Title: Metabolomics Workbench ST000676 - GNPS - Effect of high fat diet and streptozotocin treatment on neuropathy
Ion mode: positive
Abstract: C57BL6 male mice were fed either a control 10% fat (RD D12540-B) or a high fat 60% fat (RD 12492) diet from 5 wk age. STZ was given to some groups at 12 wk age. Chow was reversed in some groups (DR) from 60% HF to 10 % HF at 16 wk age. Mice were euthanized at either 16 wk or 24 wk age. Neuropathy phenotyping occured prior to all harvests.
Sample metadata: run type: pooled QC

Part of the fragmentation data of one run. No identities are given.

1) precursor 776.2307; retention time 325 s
776.231 100
741.193 18
519.141 6
503.108 15
445.118 23
429.087 22
389.111 3
371.102 40
355.070 33
341.018 12
297.083 6
281.050 15
266.998 4
223.064 5

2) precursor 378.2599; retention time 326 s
369.250 10
295.165 27
257.962 6
256.963 8
250.116 5
236.990 3
217.059 8
131.090 2
100.112 100
83.088 14

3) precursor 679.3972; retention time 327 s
621.348 4
185.075 17
184.073 100
124.998 2
59.063 7

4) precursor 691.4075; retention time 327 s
691.402 100
689.218 1
576.515 2
413.265 69
411.942 1
301.171 1
301.139 23

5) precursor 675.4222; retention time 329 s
675.421 100
673.273 1
658.475 1
658.106 1
657.547 4
657.524 3
656.543 1
493.477 1
285.161 1
265.270 1
184.072 15

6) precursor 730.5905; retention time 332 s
730.585 100
712.600 23
711.592 4
654.532 4
589.542 2
550.555 6
549.555 2
492.477 3
476.266 3
392.287 3
339.292 5
265.274 3
264.261 5
184.072 6

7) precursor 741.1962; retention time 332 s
741.205 13
723.542 9
717.460 13
682.488 48
682.426 4
639.173 4
558.497 36
544.506 34
503.105 100
429.102 35
415.027 13
341.026 18
281.075 8
281.048 62

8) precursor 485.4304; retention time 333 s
485.434 100
467.435 1
467.325 3
450.442 2
256.261 9
240.224 2
59.062 28

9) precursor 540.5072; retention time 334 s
540.508 100
523.456 7
505.508 1
505.475 4
505.446 2
491.441 7
464.450 3
179.180 1
59.073 1
59.062 10

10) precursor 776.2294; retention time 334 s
776.233 100
741.195 14
519.143 4
503.108 9
445.120 16
429.089 13
389.111 2
371.100 29
355.069 24
341.019 9
297.080 4
281.051 10
267.001 3
223.061 4

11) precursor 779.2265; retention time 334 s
779.227 100
744.192 11
448.120 4
447.120 4
431.088 4
374.100 5
373.096 5
372.102 6
371.103 7
358.069 4
357.068 6
356.068 5
355.071 4
184.073 31

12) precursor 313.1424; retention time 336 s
313.141 54
296.225 3
296.173 4
239.076 5
239.066 8
212.064 7
205.086 40
149.022 100
121.062 3
95.087 3
91.056 70
88.114 2
65.040 5
62.983 1

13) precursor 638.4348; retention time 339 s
638.432 87
621.310 100
565.248 17
509.188 20
453.126 5
432.178 3
431.180 2
354.193 4
353.194 4
335.177 4
279.110 2
271.204 2
223.050 3
88.112 19

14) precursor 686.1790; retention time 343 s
686.178 100
545.456 10
445.120 5
429.088 10
391.285 20
371.101 50
355.070 54
341.018 5
297.082 4
281.051 11
279.158 7
267.000 7
223.063 6
149.022 6

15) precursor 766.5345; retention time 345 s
766.544 100
749.523 20
708.544 1
625.514 6
623.500 67
581.532 1
577.518 77
421.267 1
339.287 1
313.274 2
311.237 1
184.073 1

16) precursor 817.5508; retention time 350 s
817.547 100
800.534 12
799.647 33
759.568 12
744.463 8
730.534 6
688.393 15
637.596 10
632.333 8
628.536 27
526.294 10
470.227 11
219.174 40
184.073 32

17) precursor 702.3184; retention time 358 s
700.285 7
561.500 11
561.478 6
446.302 9
445.125 6
429.082 8
364.272 6
339.300 6
339.283 7
308.302 12
282.279 11
267.004 6
185.078 7
184.073 100

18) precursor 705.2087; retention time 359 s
703.330 2
702.332 1
687.569 3
686.567 4
186.077 9
185.076 33
184.073 100
125.000 5
86.097 2

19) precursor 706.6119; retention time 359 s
704.308 6
688.568 5
563.502 3
187.080 4
186.077 28
185.076 34
184.073 100
124.999 3
86.097 2

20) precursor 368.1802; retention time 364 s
333.277 100
233.228 32
215.185 8
199.968 37
147.122 25
81.069 9

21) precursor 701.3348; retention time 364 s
683.562 100
682.572 6
682.542 4
660.299 3
603.527 3
560.492 4
539.509 3
521.510 32
520.506 8
503.498 7
502.499 3
265.269 13
264.268 22
184.073 17

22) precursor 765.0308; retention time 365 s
765.030 4
707.542 15
706.539 33
624.507 52
623.502 100
603.533 2
579.530 2
338.277 2
337.273 12
330.279 1
203.179 1
184.073 9

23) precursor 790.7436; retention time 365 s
732.549 2
649.515 6
605.540 100
604.539 24
603.534 17
404.387 3
369.351 8
184.073 4

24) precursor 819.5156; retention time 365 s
802.559 16
763.443 10
761.586 36
739.627 11
739.431 6
706.534 5
657.618 5
634.583 28
630.551 17
627.534 30
603.534 100
457.214 5
185.077 9
184.072 71

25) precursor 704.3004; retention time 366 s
702.337 1
686.565 4
185.076 15
184.073 100
125.000 2
86.097 1

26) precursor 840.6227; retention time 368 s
782.570 100
780.478 1
780.424 1
760.630 5
699.539 5
699.505 4
655.557 70
654.552 9
653.561 4
653.534 1
581.556 3
563.539 4
313.270 3
184.072 12

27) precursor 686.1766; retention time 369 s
686.180 100
669.147 2
447.094 2
429.089 13
391.290 2
373.079 3
371.100 34
355.069 54
341.017 5
297.081 9
281.051 21
267.000 4
223.061 11
207.030 3

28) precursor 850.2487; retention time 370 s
850.250 100
815.215 31
577.126 6
519.138 8
503.107 11
445.120 35
429.089 29
371.101 55
355.070 63
341.018 17
297.082 7
281.051 17
266.999 7
223.064 6

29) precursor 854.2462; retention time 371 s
854.250 100
819.205 17
449.117 3
447.118 6
431.087 4
374.100 4
373.099 11
372.103 5
371.102 5
359.066 3
358.068 4
357.068 12
356.072 6
355.070 6

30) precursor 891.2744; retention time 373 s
891.280 80
874.589 47
873.580 9
833.597 6
832.574 4
831.536 2
806.577 2
791.677 2
706.584 83
705.579 26
614.555 100
613.554 40
184.077 2
59.063 3

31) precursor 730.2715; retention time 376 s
728.524 2
728.249 2
727.576 3
712.582 6
589.509 2
589.489 2
588.517 1
532.512 2
310.309 6
308.296 10
185.076 10
184.073 100
124.999 3

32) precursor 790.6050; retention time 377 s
732.552 100
649.517 20
628.597 1
610.588 3
605.544 41
604.534 5
603.534 3
264.268 3
262.253 1
184.073 15

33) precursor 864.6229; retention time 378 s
806.568 100
784.657 2
766.640 7
764.643 2
679.564 22
604.593 1
184.073 9

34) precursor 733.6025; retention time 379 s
731.219 13
550.492 2
497.343 2
496.340 2
185.075 45
184.073 100
125.000 7
86.097 3

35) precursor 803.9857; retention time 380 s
786.539 23
785.612 19
783.575 17
782.574 11
745.480 78
623.606 11
621.512 19
621.484 40
619.548 12
618.552 100
604.522 12
587.539 45
520.306 19
184.073 95

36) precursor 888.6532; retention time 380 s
870.609 4
808.667 29
790.654 100
646.612 5
628.600 26
612.606 2
610.589 10
598.589 1
264.267 6
262.252 5

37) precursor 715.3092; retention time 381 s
698.538 8
698.483 8
697.588 17
600.518 7
600.506 19
574.498 100
573.508 11
535.536 7
535.505 4
313.283 11
264.268 4
184.075 6

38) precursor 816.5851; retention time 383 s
816.582 82
758.569 100
675.536 5
631.563 79
630.554 2
629.556 2
184.072 14

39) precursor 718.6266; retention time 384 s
716.302 3
700.581 6
603.533 2
577.511 66
576.507 10
575.503 7
185.075 22
184.073 100
124.999 3
86.097 1

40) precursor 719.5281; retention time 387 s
702.588 5
701.582 3
604.537 6
578.512 100
577.508 23
576.506 25
575.505 3
540.528 5
186.077 8
185.076 25
184.073 90
125.000 2

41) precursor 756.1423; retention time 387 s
753.581 8
738.609 25
738.581 59
731.599 7
696.467 26
694.515 9
576.548 12
576.527 21
572.493 11
560.530 8
558.527 33
550.474 17
262.250 10
184.073 100

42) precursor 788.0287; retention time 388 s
603.533 100
352.282 1
185.075 2
184.073 13

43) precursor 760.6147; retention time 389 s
758.148 10
385.272 2
186.077 18
185.075 42
184.072 100
124.999 3

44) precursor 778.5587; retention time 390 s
778.570 100
760.603 4
720.549 39
637.518 12
605.550 4
603.532 2
598.559 2
593.538 5
592.529 1
591.532 1
579.533 23
264.266 1
262.250 1
184.072 14

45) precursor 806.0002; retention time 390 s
803.990 3
787.631 2
747.571 38
747.490 5
746.563 4
746.472 7
690.644 7
623.495 3
622.490 5
607.553 4
606.552 57
605.545 9
184.072 100
124.999 2

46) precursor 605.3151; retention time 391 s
605.316 100
603.382 1
575.305 33
441.290 1
403.241 1
347.177 1
117.010 5

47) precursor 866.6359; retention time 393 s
808.584 75
806.486 1
786.681 1
725.555 3
681.580 100
622.609 1
184.073 6

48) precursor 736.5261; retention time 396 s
736.534 100
718.520 1
595.503 11
462.299 2
398.245 16
376.260 1
361.274 2
339.289 27
186.076 1
185.076 2
184.073 7

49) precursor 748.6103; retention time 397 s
746.136 4
730.515 8
607.507 45
551.493 2
508.281 13
438.296 3
385.272 100
364.261 68
354.278 2
279.268 6
266.284 6
185.076 3
184.073 9
131.085 1

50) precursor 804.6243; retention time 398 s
746.568 100
745.470 2
621.482 2
619.562 7
605.546 21
184.072 11

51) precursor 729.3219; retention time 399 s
711.598 100
710.591 22
567.555 21
566.547 11
549.541 56
548.531 21
531.544 7
531.526 6
530.532 6
301.286 3
282.280 3
265.273 15
264.269 28
184.072 15

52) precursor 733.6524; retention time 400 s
731.259 6
715.598 10
186.077 21
185.076 47
184.073 100
125.000 3
86.098 1

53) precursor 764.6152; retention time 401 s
764.607 100
762.156 1
729.585 1
721.486 1
721.461 1
706.539 8
705.487 1
623.502 23
601.514 1
579.535 4
373.096 1
186.075 1
185.076 1
184.073 13

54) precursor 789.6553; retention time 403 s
772.628 2
772.589 1
754.602 2
731.606 60
730.487 1
648.506 1
605.549 6
604.537 100
603.534 11
592.556 1
589.556 1
185.077 1
184.073 19

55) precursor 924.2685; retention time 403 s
924.269 100
890.636 9
889.231 22
810.679 4
792.669 8
519.137 5
503.106 5
445.120 24
429.088 31
371.101 37
355.070 35
341.017 11
281.050 9
266.998 4

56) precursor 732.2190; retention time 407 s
730.261 1
714.612 4
713.600 11
591.528 4
590.517 2
551.561 1
551.536 1
310.313 2
266.275 2
265.270 3
185.077 5
184.072 100
124.999 3
86.097 1

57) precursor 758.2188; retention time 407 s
756.545 4
755.584 2
740.610 1
734.556 2
726.547 3
480.308 2
339.300 1
185.075 5
184.072 100
125.000 2

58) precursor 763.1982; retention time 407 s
761.593 1
761.161 2
760.161 3
187.079 1
186.077 17
185.075 35
184.072 100
124.999 4
86.097 2

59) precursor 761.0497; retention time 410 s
758.158 7
577.517 2
504.343 2
496.338 4
478.328 1
185.167 2
185.073 3
184.961 4
184.855 2
184.072 100
166.062 3
124.999 12
86.097 5
60.083 1

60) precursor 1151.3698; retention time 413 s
786.599 1
783.569 5
782.564 100
774.600 1
762.600 2
761.586 10
760.582 86
723.490 8
599.507 3
599.478 2
577.517 1
431.077 1
372.108 1
184.071 5

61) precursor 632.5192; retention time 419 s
632.525 100
630.497 4
615.489 59
597.479 68
523.454 3
339.296 2
337.274 44
335.253 28
317.247 6
311.255 2
243.212 4
173.132 3
159.114 4
135.121 2

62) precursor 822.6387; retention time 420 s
822.637 75
804.634 100
681.570 4
660.592 5
642.581 36
637.591 1
626.582 4
624.571 32
612.572 5
480.310 2
339.287 2
264.269 9
262.253 3
184.074 3

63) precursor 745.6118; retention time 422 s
743.178 2
606.151 3
604.536 100
603.533 34
602.613 3
481.312 1
340.293 2
339.290 2
309.298 2
308.295 2
266.255 3
265.252 4
184.073 6

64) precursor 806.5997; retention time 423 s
788.634 100
763.454 2
748.580 11
665.554 4
651.532 7
644.604 14
627.526 3
626.586 46
621.571 2
609.526 4
608.574 13
264.268 3
262.252 17
184.072 30

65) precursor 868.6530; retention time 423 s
810.601 100
683.596 52
184.073 10

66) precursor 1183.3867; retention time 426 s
1183.385 100
1178.048 5
1177.710 11
1173.258 12
1139.367 6
1123.720 6
1120.696 13
1120.359 38
1087.338 9
1050.190 10
993.645 7
937.103 6
887.569 5
289.150 7

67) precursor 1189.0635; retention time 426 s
1189.064 12
1184.059 6
1183.713 44
1183.382 100
1177.715 8
1173.252 6
1139.367 5
1120.696 14
1120.354 35
1087.339 7
1050.196 6
993.654 5
937.108 5
289.150 6

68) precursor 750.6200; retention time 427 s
609.523 34
571.518 30
570.513 11
553.507 100
552.506 36
551.504 16
390.277 38
387.287 17
361.274 48
315.282 22
314.277 42
313.274 37
185.076 21
184.073 79

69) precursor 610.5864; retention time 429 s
610.585 100
593.506 5
592.566 28
575.494 15
574.556 6
534.524 4
339.279 4
338.278 4
337.272 2
313.266 3
312.261 4
311.259 2
264.268 9
59.063 15

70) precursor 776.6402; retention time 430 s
635.540 38
597.536 13
579.526 33
578.522 14
508.280 10
392.293 59
387.288 8
385.274 100
340.293 12
339.290 9
314.278 11
313.273 10
185.076 13
184.073 41

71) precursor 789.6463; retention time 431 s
772.628 75
754.616 100
702.542 7
610.576 5
609.574 3
604.534 22
592.563 33
576.569 3
574.554 23
562.556 4
264.267 9
186.077 8
185.076 13
184.072 40

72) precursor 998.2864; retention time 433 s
998.289 100
963.250 14
519.135 3
503.106 9
445.120 13
429.087 15
371.101 21
355.070 17
341.017 5
297.084 2
281.049 6
266.998 2
223.063 1
221.086 1

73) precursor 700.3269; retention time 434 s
559.512 36
392.306 30
390.279 15
362.240 7
339.293 70
337.294 7
313.283 10
313.265 27
311.260 100
264.280 25

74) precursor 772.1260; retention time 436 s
754.617 100
631.554 3
630.552 10
610.575 5
592.564 35
576.571 3
574.552 31
562.556 5
282.278 1
264.268 12
252.267 2
185.076 5
184.073 32
124.999 1

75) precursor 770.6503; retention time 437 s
768.143 9
629.549 65
506.359 4
504.342 9
184.073 100
125.000 4

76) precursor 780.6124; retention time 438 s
762.572 8
639.564 85
638.557 9
637.553 6
618.580 13
602.585 6
600.572 38
514.321 5
513.315 6
392.281 21
391.304 79
390.307 100
389.304 49
264.268 11

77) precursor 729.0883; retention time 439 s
711.549 3
710.547 5
588.544 17
587.540 32
464.313 3
463.302 3
462.298 9
391.281 16
390.276 63
340.294 24
339.289 100
305.284 4
292.300 7
265.253 3

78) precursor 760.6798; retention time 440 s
758.199 7
742.628 10
185.076 26
184.073 100
125.000 5
86.098 2

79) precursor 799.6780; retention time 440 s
781.636 100
780.633 1
637.591 4
619.583 35
618.582 5
603.589 3
601.569 30
600.574 5
589.572 5
290.284 1
263.256 4
262.252 7
250.251 1
184.073 3

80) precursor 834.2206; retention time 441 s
834.211 100
774.580 1
447.102 1
445.122 9
429.088 9
415.038 1
371.101 24
355.069 22
341.017 4
297.084 2
281.051 5
266.997 3
223.061 3
184.071 3

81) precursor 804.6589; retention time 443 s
786.566 2
746.604 100
663.567 34
619.556 2
605.550 2
538.325 3
512.304 2
417.334 28
416.293 10
415.317 46
390.277 16
389.304 19
388.259 12
184.073 16

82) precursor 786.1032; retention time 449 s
783.142 2
768.631 46
767.648 7
623.609 2
606.583 11
605.587 3
590.570 1
588.569 11
576.566 1
264.265 4
185.073 2
184.073 100
125.000 3
86.097 1

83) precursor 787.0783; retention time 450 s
787.067 7
769.640 21
768.634 81
624.599 3
607.581 5
606.579 31
590.586 3
589.578 4
588.571 26
576.575 4
264.268 12
250.252 2
185.076 7
184.073 100

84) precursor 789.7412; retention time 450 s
787.101 26
606.552 3
525.372 6
524.368 4
505.343 2
185.074 41
184.961 6
184.856 4
184.072 100
124.999 10
86.097 4

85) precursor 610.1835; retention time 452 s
610.183 100
577.128 3
575.500 7
489.057 3
415.036 5
400.986 8
371.101 3
355.070 64
339.290 3
311.260 3
281.051 14
266.999 12
221.085 13
147.066 3

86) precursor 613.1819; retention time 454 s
613.181 100
578.511 3
577.511 4
403.981 2
358.067 14
357.068 11
356.072 11
355.067 5
284.047 2
283.050 2
269.000 2
267.002 2
223.083 2
221.086 2

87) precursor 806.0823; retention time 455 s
788.614 3
787.587 5
747.599 7
665.585 10
664.573 25
620.601 5
417.335 6
415.308 6
414.309 61
413.306 46
393.294 25
392.292 28
184.073 100
125.000 3

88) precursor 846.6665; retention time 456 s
788.615 100
661.611 82
660.600 1
184.073 10

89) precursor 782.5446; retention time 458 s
764.637 100
723.493 6
641.579 17
620.595 21
602.585 79
590.589 6
584.577 14
419.343 11
418.340 14
417.337 6
391.312 8
390.306 11
264.268 20
262.252 18

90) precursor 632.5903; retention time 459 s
632.592 100
614.588 15
602.616 1
602.585 8
370.358 1
297.281 1
294.286 1
280.268 4
276.269 1
264.267 1
262.293 1
262.252 16
259.243 1
250.252 5

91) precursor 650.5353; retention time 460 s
650.532 83
633.519 13
632.599 100
614.583 17
602.580 8
573.507 8
573.475 8
545.442 7
407.315 13
379.282 28
353.268 24
264.276 4
262.255 12
250.248 5
